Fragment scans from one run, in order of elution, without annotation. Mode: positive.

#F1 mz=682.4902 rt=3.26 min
Major, above 30% of base peak: 682.493. Moderate, 5-30%: 665.468	665.332	664.470	629.444	608.473	430.246	342.197	338.203	327.289	324.183. Minor, below 5%: 398.216	338.263	268.046.

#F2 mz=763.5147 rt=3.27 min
Major, above 30% of base peak: 763.517	727.540. Moderate, 5-30%: 667.536	653.500	635.495	475.296	419.221	401.264	383.248	327.220	309.212. Minor, below 5%: 635.473	580.416	579.488.

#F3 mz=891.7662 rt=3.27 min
Major, above 30% of base peak: 891.774	837.549	607.494	547.442	323.224. Moderate, 5-30%: 873.561	855.562	855.551	831.541	831.488	795.478	747.461	341.235	184.075.

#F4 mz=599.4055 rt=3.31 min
Major, above 30% of base peak: 599.406	221.181	220.178	219.174. Moderate, 5-30%: 582.381. Minor, below 5%: 564.406.

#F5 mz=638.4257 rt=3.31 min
Major, above 30% of base peak: 638.428. Moderate, 5-30%: 603.080	527.013	59.063. Minor, below 5%: 636.372	621.086	582.238	578.193	545.026	543.056	466.975	465.024	464.999	448.965.

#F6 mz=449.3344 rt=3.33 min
Major, above 30% of base peak: 431.344	393.071	59.063. Moderate, 5-30%: 431.361	431.229	417.148	414.349	413.328	389.266	389.238	367.274	285.025	243.021	231.111.

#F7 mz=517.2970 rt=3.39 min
Major, above 30% of base peak: 517.290	237.162	235.149	119.085. Moderate, 5-30%: 473.393	457.305	456.967	397.201	383.174	323.225	290.835	264.877	263.132	209.141.

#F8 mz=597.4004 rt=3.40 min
Major, above 30% of base peak: 597.399	219.174. Moderate, 5-30%: 580.382	537.287.

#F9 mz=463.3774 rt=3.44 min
Major, above 30% of base peak: 463.372	445.366	427.362	238.168	237.161. Moderate, 5-30%: 446.282	446.111	403.352	399.353	223.141	210.134	208.120	177.093	139.075.

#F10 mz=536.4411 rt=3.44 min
Major, above 30% of base peak: 536.440	478.393	460.378. Moderate, 5-30%: 476.307	449.351	442.366	281.050.

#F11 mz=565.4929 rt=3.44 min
Major, above 30% of base peak: 565.492	478.391	460.377. Moderate, 5-30%: 530.172	453.113	442.364	356.066	88.113.

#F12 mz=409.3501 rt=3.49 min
Major, above 30% of base peak: 409.351	392.289	150.027	149.023. Moderate, 5-30%: 280.162	279.159	168.038	167.035. Minor, below 5%: 262.154	71.088.

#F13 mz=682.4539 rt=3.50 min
Major, above 30% of base peak: 682.450	665.349	531.275	119.086. Moderate, 5-30%: 637.347	608.266	581.282	545.260	429.186	411.180	307.119	279.127	237.163	133.066.

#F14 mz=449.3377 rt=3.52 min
Major, above 30% of base peak: 449.338	59.063.

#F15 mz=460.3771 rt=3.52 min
Major, above 30% of base peak: 460.372. Moderate, 5-30%: 442.360	363.309	236.117. Minor, below 5%: 443.264	443.246	177.114.

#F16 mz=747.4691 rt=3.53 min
Major, above 30% of base peak: 747.472	674.382	618.317	562.255	506.191. Moderate, 5-30%: 730.438	600.308	544.243	438.205	382.140	276.099. Minor, below 5%: 456.214	400.155	294.108.

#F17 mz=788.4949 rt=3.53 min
Major, above 30% of base peak: 788.484	184.072. Moderate, 5-30%: 710.201	415.333	399.230	398.304	59.062. Minor, below 5%: 675.033	398.291	397.307	397.289	125.004.

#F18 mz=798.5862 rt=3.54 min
Major, above 30% of base peak: 391.284. Moderate, 5-30%: 798.576	279.160	167.033	149.023.

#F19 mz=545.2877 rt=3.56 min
Major, above 30% of base peak: 545.286	119.085. Moderate, 5-30%: 527.121	459.170	414.276	292.932	292.882	133.098. Minor, below 5%: 483.245	300.847.

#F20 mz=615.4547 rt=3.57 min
Major, above 30% of base peak: 580.119	490.065	413.280. Moderate, 5-30%: 573.275	555.271	553.257	513.267	508.073	416.033	337.214	335.188	327.961	281.259	133.084.

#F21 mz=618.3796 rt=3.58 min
Major, above 30% of base peak: 618.373	88.114. Moderate, 5-30%: 531.278	400.155	391.283	88.076. Minor, below 5%: 556.244.

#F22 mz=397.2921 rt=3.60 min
Major, above 30% of base peak: 380.223	285.167	256.967	173.048	150.024	149.022. Moderate, 5-30%: 274.965	216.950	155.034	119.083.

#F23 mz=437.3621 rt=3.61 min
Major, above 30% of base peak: 256.964. Moderate, 5-30%: 419.354	392.284	274.987	274.969	150.026	149.021	59.063.

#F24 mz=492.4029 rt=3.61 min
Major, above 30% of base peak: 475.294	363.173	102.128. Moderate, 5-30%: 475.323	475.278	419.239	307.108	251.044.

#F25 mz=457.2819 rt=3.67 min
Major, above 30% of base peak: 457.284	341.234	323.226. Moderate, 5-30%: 415.301	397.293	397.265	173.043. Minor, below 5%: 355.254	285.166.

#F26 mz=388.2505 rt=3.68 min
Major, above 30% of base peak: 388.250	371.315	371.222. Moderate, 5-30%: 241.174	181.016	147.064	133.097	133.083	129.060	129.048	101.062	89.064. Minor, below 5%: 57.075.

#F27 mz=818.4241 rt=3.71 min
Major, above 30% of base peak: 818.423. Moderate, 5-30%: 756.575. Minor, below 5%: 758.196	757.060	756.088	755.556	725.256	663.524	576.935	460.258	428.186	397.771	184.085	59.063.

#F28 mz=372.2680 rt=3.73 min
Major, above 30% of base peak: 372.271	355.108	235.150	119.086. Moderate, 5-30%: 220.124.

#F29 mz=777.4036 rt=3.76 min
Major, above 30% of base peak: 760.369	704.307. Moderate, 5-30%: 704.346	648.235	542.208	504.108	503.103	486.140	446.117	372.102	371.104	356.073	355.069	223.067.

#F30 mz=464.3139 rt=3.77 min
Major, above 30% of base peak: 447.283. Moderate, 5-30%: 464.310	423.325	237.162	181.026	165.047.

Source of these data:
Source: Homo sapiens
Study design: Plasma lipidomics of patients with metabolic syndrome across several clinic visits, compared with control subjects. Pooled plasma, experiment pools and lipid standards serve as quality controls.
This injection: clinical group: metabolic syndrome; time: visit 3; material: plasma
Data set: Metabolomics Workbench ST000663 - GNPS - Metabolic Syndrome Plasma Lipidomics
